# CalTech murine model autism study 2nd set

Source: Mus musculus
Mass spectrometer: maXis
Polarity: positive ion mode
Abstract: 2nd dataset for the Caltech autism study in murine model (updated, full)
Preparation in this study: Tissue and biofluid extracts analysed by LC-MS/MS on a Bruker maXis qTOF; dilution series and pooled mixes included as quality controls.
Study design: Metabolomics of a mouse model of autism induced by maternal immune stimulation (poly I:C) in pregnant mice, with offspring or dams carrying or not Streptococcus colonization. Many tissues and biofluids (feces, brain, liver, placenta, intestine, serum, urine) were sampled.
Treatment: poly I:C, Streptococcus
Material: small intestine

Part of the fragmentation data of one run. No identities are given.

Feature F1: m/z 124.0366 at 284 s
m/z	Relative intensity
106.007	583
117.017	1000

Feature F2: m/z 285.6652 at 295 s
m/z	Relative intensity
85.064	78
187.097	120
190.094	79
196.092	147
206.115	129
215.120	468
224.125	1000
225.127	109
233.131	651
242.138	67
245.141	75
253.107	67
254.146	74
260.149	197
263.151	363
272.157	555
274.158	255
283.161	68

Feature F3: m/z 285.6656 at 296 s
m/z	Relative intensity
149.086	93
173.134	86
190.825	80
197.108	98
206.115	184
209.118	86
215.118	318
224.126	1000
233.131	339
242.129	126
251.090	96
253.831	86
260.150	89
263.151	659
272.124	122
272.158	572
274.155	213
283.159	82

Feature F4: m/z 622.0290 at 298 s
m/z	Relative intensity
184.083	31
210.923	33
246.913	33
247.931	45
269.940	38
289.939	37
326.042	32
395.486	33
424.326	32
447.185	34
475.998	63
477.984	53
522.838	32
526.506	44
540.008	116
562.625	33
581.609	34
622.026	1000

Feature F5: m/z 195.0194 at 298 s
m/z	Relative intensity
89.060	805
130.017	415
135.045	1000
149.016	488
149.094	585
160.907	268
167.016	536
172.980	585
183.026	512
186.986	415

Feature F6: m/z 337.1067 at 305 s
m/z	Relative intensity
133.080	109
147.116	79
149.013	84
184.073	92
184.984	113
203.009	113
213.026	130
229.093	79
232.939	109
250.019	105
262.995	130
266.225	117
267.987	125
279.095	84
282.009	96
282.936	88
312.247	84
337.107	1000

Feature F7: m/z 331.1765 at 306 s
m/z	Relative intensity
113.039	143
113.059	1000
134.976	129
149.053	161
185.989	134
191.020	157
195.945	134
201.984	124
202.092	143
231.162	138
241.053	157
257.006	124
277.218	194
286.281	147
297.261	166
304.971	143
310.173	166
314.306	129

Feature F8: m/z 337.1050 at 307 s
m/z	Relative intensity
76.877	131
123.078	57
131.004	86
151.096	54
163.149	131
195.015	98
209.048	54
210.988	74
235.171	60
246.065	71
262.151	83
280.139	110
295.150	65
301.017	68
314.861	57
326.953	119
335.228	77
337.105	1000

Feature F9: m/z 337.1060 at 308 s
m/z	Relative intensity
113.063	163
151.939	98
179.976	102
185.103	102
189.984	94
193.982	82
205.017	86
219.113	122
244.903	90
251.000	155
273.017	98
280.239	82
291.233	78
293.120	118
299.158	122
300.066	139
303.200	122
337.102	1000

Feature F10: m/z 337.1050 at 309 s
m/z	Relative intensity
131.004	66
154.058	79
173.100	68
186.991	71
194.998	66
209.894	66
212.011	55
217.018	55
243.032	74
249.031	90
258.954	49
261.906	71
278.065	68
286.107	58
303.071	101
307.969	66
335.224	66
337.102	1000

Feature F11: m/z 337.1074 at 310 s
m/z	Relative intensity
122.108	95
123.040	91
181.105	95
187.013	125
214.891	100
221.030	116
229.147	87
261.180	141
264.946	79
266.982	116
268.226	83
282.197	91
284.986	104
286.027	112
289.030	83
318.161	133
335.217	178
337.103	1000

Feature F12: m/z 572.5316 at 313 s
m/z	Relative intensity
140.066	137
175.119	128
251.179	164
333.901	164
335.275	314
350.979	168
434.381	168
451.003	133
451.491	336
463.181	173
463.233	133
492.000	142
516.315	420
526.509	1000
527.011	168
533.499	128
535.521	203
539.256	142

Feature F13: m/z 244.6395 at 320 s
m/z	Relative intensity
107.085	242
128.060	76
147.113	86
166.918	92
171.090	127
190.096	102
191.781	105
192.093	83
203.060	70
203.098	83
213.110	83
213.165	111
224.127	274
225.130	99
225.965	102
227.139	76
233.128	1000
242.138	831

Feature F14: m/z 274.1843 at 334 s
m/z	Relative intensity
76.023	166
87.027	107
101.042	102
113.134	127
162.020	151
171.203	127
211.151	112
219.038	122
240.006	122
247.989	161
250.013	200
250.967	141
256.261	122
257.025	102
257.154	176
265.062	127
272.272	132
274.180	1000

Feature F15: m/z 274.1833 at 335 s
m/z	Relative intensity
97.098	111
109.099	100
153.960	111
168.172	86
170.191	240
182.978	65
195.020	72
225.025	82
228.177	151
247.999	111
250.068	125
253.056	65
257.146	75
258.958	65
272.175	79
274.187	1000

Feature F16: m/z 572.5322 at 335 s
m/z	Relative intensity
205.000	115
230.121	169
232.924	123
239.051	115
244.951	107
321.044	115
357.229	136
420.924	128
450.976	165
478.171	165
481.207	128
485.566	198
495.493	111
498.270	111
505.748	111
526.505	1000
527.023	173
565.964	132

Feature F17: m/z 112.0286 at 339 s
m/z	Relative intensity
75.008	143
84.014	143
93.020	212
97.011	175
99.020	207
100.010	230
100.854	88
106.010	161
109.022	111
112.026	1000

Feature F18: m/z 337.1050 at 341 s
m/z	Relative intensity
81.070	82
133.009	62
133.062	51
149.010	75
149.067	80
164.923	57
202.925	108
203.015	80
232.133	64
243.214	98
276.959	95
294.973	67
301.189	85
312.953	69
326.242	105
335.178	67
335.220	1000
337.104	311

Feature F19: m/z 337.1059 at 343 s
m/z	Relative intensity
133.070	170
153.103	88
160.980	124
168.079	134
196.008	95
213.112	92
223.049	99
242.872	124
250.945	134
259.167	88
266.985	95
278.953	124
284.041	102
288.120	92
335.176	131
335.222	1000
335.276	99
337.106	717

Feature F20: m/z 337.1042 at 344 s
m/z	Relative intensity
140.150	104
149.009	178
154.933	115
157.976	97
167.027	108
186.104	126
221.074	138
239.998	119
259.110	93
261.081	130
277.141	141
280.951	123
282.814	93
292.752	141
303.961	138
335.120	112
335.220	1000
337.105	703

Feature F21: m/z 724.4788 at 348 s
m/z	Relative intensity
151.013	63
241.122	65
298.281	67
311.928	67
350.133	61
354.180	71
408.988	73
437.197	1000
438.202	310
490.392	69
541.262	82
627.061	67
665.246	63
678.622	88
702.035	75
704.192	134
712.555	73
722.048	75

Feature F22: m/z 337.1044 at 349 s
m/z	Relative intensity
131.010	118
135.002	82
169.022	100
217.050	90
245.109	82
250.941	93
260.025	111
261.137	97
271.209	90
291.218	104
307.121	86
316.204	125
317.210	136
318.135	100
325.173	229
327.958	86
335.223	244
337.108	1000

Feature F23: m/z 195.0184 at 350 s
m/z	Relative intensity
95.044	309
120.013	361
135.046	1000
149.011	206
158.018	299
167.018	237
173.035	268
177.975	361
184.955	350
184.990	309
185.118	165
190.047	382
193.029	330

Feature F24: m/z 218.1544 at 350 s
m/z	Relative intensity
118.068	96
120.045	617
130.060	85
142.971	92
144.075	92
149.010	160
153.928	96
154.941	117
167.020	138
169.992	106
170.095	117
171.112	99
172.999	110
177.114	117
195.018	230
200.144	291
213.028	99
218.157	1000

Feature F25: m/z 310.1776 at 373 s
m/z	Relative intensity
158.938	449
167.022	429
175.134	469
176.948	531
190.127	592
206.987	531
213.018	1000
221.032	613
225.074	633
237.021	408
246.998	469
257.986	572
258.789	449
261.151	592
275.154	429
288.150	572
289.186	408
290.161	490

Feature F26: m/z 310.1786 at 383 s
m/z	Relative intensity
125.025	96
145.103	89
149.014	242
151.144	82
152.951	100
157.085	96
166.989	114
203.103	117
214.946	93
216.136	110
220.982	96
232.211	114
234.051	82
245.146	96
254.140	82
270.915	82
272.161	78
310.176	1000

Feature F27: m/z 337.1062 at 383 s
m/z	Relative intensity
149.010	72
167.028	59
184.079	131
194.936	48
198.131	50
201.035	59
220.983	68
229.953	59
242.986	54
246.917	52
263.136	66
283.098	61
299.023	79
301.947	100
307.109	75
314.084	81
335.219	473
337.105	1000

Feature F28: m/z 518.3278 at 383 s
m/z	Relative intensity
98.988	96
106.068	108
125.000	152
184.073	1000
327.654	111
335.265	276
341.027	108
349.260	115
368.094	96
413.238	167
431.254	285
439.441	118
444.094	115
449.258	121
471.679	99
475.518	127
508.010	108
518.321	644

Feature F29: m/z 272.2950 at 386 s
m/z	Relative intensity
81.066	85
97.098	64
123.115	52
133.099	52
135.005	64
145.083	55
147.117	67
150.990	82
154.949	67
169.982	91
210.950	64
215.059	88
224.147	79
235.215	131
245.944	70
263.046	70
270.035	79
272.296	1000

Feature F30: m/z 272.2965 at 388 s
m/z	Relative intensity
105.054	149
116.963	88
117.959	88
125.099	140
127.032	114
133.912	105
139.034	123
148.043	303
187.952	158
213.150	154
226.159	114
226.961	114
227.040	96
242.946	123
254.246	83
256.027	75
258.097	149
272.294	1000

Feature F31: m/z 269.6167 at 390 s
m/z	Relative intensity
97.065	232
118.923	589
121.102	274
125.095	347
133.100	232
148.115	263
149.014	442
152.123	368
169.058	516
172.101	242
189.042	232
223.070	242
226.128	295
232.137	316
235.955	316
246.979	253
251.207	1000
262.040	337

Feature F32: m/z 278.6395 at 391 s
m/z	Relative intensity
86.100	986
87.043	372
118.920	400
121.101	614
131.002	471
149.011	686
159.046	429
181.993	357
184.075	1000
184.977	471
231.177	486
241.200	429
242.066	357
246.992	414
249.117	443
270.139	686
273.009	386
277.062	400

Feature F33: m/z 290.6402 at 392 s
m/z	Relative intensity
112.990	372
119.086	539
136.931	1000
142.043	474
149.010	372
156.011	564
181.028	397
184.077	590
190.963	500
198.970	513
210.974	359
214.940	526
223.070	423
240.101	564
258.926	577
262.047	513
265.129	615
272.163	487

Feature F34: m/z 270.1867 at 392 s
m/z	Relative intensity
81.068	45
121.101	43
125.132	75
134.098	84
137.049	46
151.112	48
164.096	48
173.146	55
177.012	78
184.954	43
194.094	48
208.056	62
226.951	48
235.211	50
240.136	109
253.200	53
260.895	52
270.187	1000

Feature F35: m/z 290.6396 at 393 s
m/z	Relative intensity
91.068	425
104.108	1000
112.986	411
136.932	411
145.098	534
159.114	493
162.950	466
167.022	466
167.037	534
180.958	493
184.041	411
195.066	384
201.983	397
216.982	384
228.978	835
230.119	658
240.092	507
252.095	466

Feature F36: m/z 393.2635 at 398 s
m/z	Relative intensity
95.084	20
97.098	26
104.105	20
163.153	27
203.963	24
259.762	23
264.091	22
280.094	26
313.038	22
328.750	33
335.136	30
335.163	24
338.121	32
340.653	20
360.023	23
391.245	158
391.365	54
393.262	1000

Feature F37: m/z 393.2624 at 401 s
m/z	Relative intensity
149.021	104
183.027	78
184.081	68
184.994	116
228.912	66
229.071	66
243.202	81
266.977	73
303.018	63
321.724	134
333.180	63
347.207	63
350.011	81
351.005	76
352.194	134
371.137	86
391.239	99
393.265	1000

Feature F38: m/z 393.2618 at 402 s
m/z	Relative intensity
109.097	39
121.032	51
130.933	39
156.076	42
230.920	49
261.121	48
316.935	42
329.203	58
331.070	46
335.185	39
343.193	39
347.678	45
362.935	43
365.212	51
377.226	61
391.180	52
391.245	647
393.262	1000

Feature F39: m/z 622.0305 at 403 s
m/z	Relative intensity
208.974	54
247.929	42
250.945	44
269.936	52
274.928	44
283.015	51
289.940	43
324.253	47
331.956	57
373.950	59
393.977	69
439.212	53
477.994	64
540.001	68
602.287	64
619.287	268
620.296	56
622.028	1000

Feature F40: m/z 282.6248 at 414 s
m/z	Relative intensity
118.922	216
119.084	164
131.004	261
133.064	366
136.931	933
147.109	202
154.942	1000
171.035	351
172.955	537
180.112	179
185.103	202
190.963	791
213.140	164
252.102	172
261.109	276
262.883	164
266.118	216
280.150	455

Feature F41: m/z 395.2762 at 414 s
m/z	Relative intensity
133.112	39
215.997	55
217.073	39
241.053	42
302.106	48
310.158	47
329.206	52
393.262	962
395.276	1000

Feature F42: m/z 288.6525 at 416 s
m/z	Relative intensity
93.072	161
104.109	264
140.986	172
181.965	169
184.075	1000
185.068	180
196.931	153
207.014	169
214.940	215
215.141	146
240.100	835
252.963	245
254.008	134
254.107	126
256.006	663
272.014	268
274.019	215
287.139	353

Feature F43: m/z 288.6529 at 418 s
m/z	Relative intensity
104.095	224
104.106	322
119.089	211
154.942	467
167.019	204
180.954	316
183.231	204
184.076	631
216.975	224
231.952	408
240.101	1000
256.013	217
269.093	237
270.036	211
271.126	217
274.021	276
275.124	263
280.107	224

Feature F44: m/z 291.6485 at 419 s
m/z	Relative intensity
104.108	1000
105.076	635
117.067	287
140.918	278
158.041	313
162.948	913
180.958	539
184.036	287
184.073	904
198.967	487
199.063	304
210.967	530
240.094	705
244.256	322
254.991	339
255.235	469
258.037	383
283.148	461

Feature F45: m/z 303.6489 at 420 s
m/z	Relative intensity
102.061	311
104.107	1000
105.108	262
110.104	233
125.028	272
131.005	388
136.931	563
150.037	320
167.045	553
184.073	718
198.969	485
224.104	243
234.036	243
241.079	233
246.990	243
254.997	233
284.213	330
296.068	262

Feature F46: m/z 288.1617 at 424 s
m/z	Relative intensity
86.096	329
118.923	224
123.120	82
124.999	129
135.116	74
136.933	144
168.102	76
184.075	871
185.080	97
202.035	71
202.951	82
210.092	85
230.154	91
231.124	88
240.098	1000
255.133	100
277.155	465
278.156	182

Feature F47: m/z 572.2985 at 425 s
m/z	Relative intensity
88.041	150
98.984	86
104.106	100
106.049	214
133.102	88
155.009	122
173.020	95
184.075	1000
213.168	86
313.271	250
387.290	721
388.293	205
467.261	107
554.293	129
555.302	114
569.348	83
570.361	478
572.301	530

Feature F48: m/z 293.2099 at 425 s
m/z	Relative intensity
83.085	49
95.075	37
135.115	47
184.072	70
194.936	45
205.045	59
206.132	63
210.121	63
240.097	84
249.119	80
254.014	49
256.003	45
264.868	63
273.830	45
276.214	51
277.218	55
291.196	57
293.212	1000

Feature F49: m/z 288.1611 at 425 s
m/z	Relative intensity
86.100	122
108.146	111
118.920	119
125.000	330
136.932	119
181.026	119
183.985	115
184.071	692
190.967	174
216.983	170
240.103	1000
258.038	167
264.852	119
268.150	189
268.268	133
272.243	156
277.154	885
286.159	515

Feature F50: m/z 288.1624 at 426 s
m/z	Relative intensity
112.991	257
131.076	229
136.932	371
139.112	200
154.939	214
184.075	1000
210.918	200
224.134	207
228.981	421
232.182	207
240.107	236
246.990	421
267.963	257
268.835	186
271.225	650
273.206	186
274.149	229
282.344	193

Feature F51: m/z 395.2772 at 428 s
m/z	Relative intensity
123.123	50
137.102	45
177.163	45
228.918	45
279.236	146
297.236	60
311.190	63
320.997	48
328.106	46
329.200	133
347.211	128
355.155	46
361.043	48
379.312	70
392.299	53
393.259	294
393.296	49
395.276	1000

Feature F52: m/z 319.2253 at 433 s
m/z	Relative intensity
184.075	73
198.221	54
240.102	95
246.989	81
258.140	49
259.011	85
274.040	65
277.160	59
288.153	62
295.148	90
297.139	52
301.213	121
301.246	51
306.159	68
317.184	58
317.217	160
317.329	58
319.224	1000

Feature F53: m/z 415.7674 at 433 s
m/z	Relative intensity
104.105	162
162.946	95
184.075	382
198.969	106
216.980	72
254.995	109
268.152	94
277.157	385
286.160	223
297.171	151
314.077	120
331.213	130
335.190	120
353.203	139
406.760	1000
407.262	344
407.774	124
415.771	93

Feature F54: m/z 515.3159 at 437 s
m/z	Relative intensity
86.099	51
104.107	568
105.107	52
146.982	130
172.951	48
180.961	66
184.079	89
313.275	167
459.150	42
459.194	59
459.248	1000
460.262	194
475.218	47
477.130	42
478.336	112
479.332	73
485.774	43
515.317	888

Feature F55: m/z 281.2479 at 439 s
m/z	Relative intensity
95.091	428
97.104	343
106.052	236
107.087	421
109.100	271
135.125	264
136.934	257
143.013	250
153.131	236
168.048	329
181.023	414
184.070	1000
190.963	207
240.098	757
246.991	236
257.082	286
279.240	229
281.245	443

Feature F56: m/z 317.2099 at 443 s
m/z	Relative intensity
137.095	65
139.147	83
184.053	161
195.014	70
212.245	112
214.180	102
227.918	83
232.937	86
236.969	96
245.001	70
245.094	76
258.013	99
261.067	86
281.259	78
285.151	68
301.223	78
310.218	68
317.212	1000

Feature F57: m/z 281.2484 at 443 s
m/z	Relative intensity
81.067	360
109.100	218
118.922	398
121.098	265
122.107	223
135.121	223
136.930	1000
154.947	664
161.132	246
172.952	488
190.964	763
228.976	555
242.277	313
245.228	280
260.146	318
263.243	407
269.139	905
281.252	555

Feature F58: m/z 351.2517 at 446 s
m/z	Relative intensity
81.071	38
205.076	30
210.901	27
244.949	44
271.027	31
277.183	33
278.175	40
281.688	37
282.143	30
291.196	29
293.213	44
309.142	33
327.193	27
337.873	38
345.655	30
349.233	39
349.277	47
351.252	1000

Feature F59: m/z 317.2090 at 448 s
m/z	Relative intensity
81.070	116
86.097	172
93.062	162
95.086	187
111.080	81
112.117	86
154.942	76
159.055	162
177.140	126
210.948	167
211.172	106
230.950	121
263.240	81
264.252	91
277.177	111
281.010	86
293.035	101
317.211	1000

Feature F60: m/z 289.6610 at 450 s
m/z	Relative intensity
121.103	187
138.057	193
149.008	199
184.071	211
209.010	222
214.952	199
224.114	251
231.944	193
240.100	1000
241.103	257
256.009	713
260.130	199
266.956	193
274.017	532
278.155	199
281.164	398
285.697	333
288.121	228
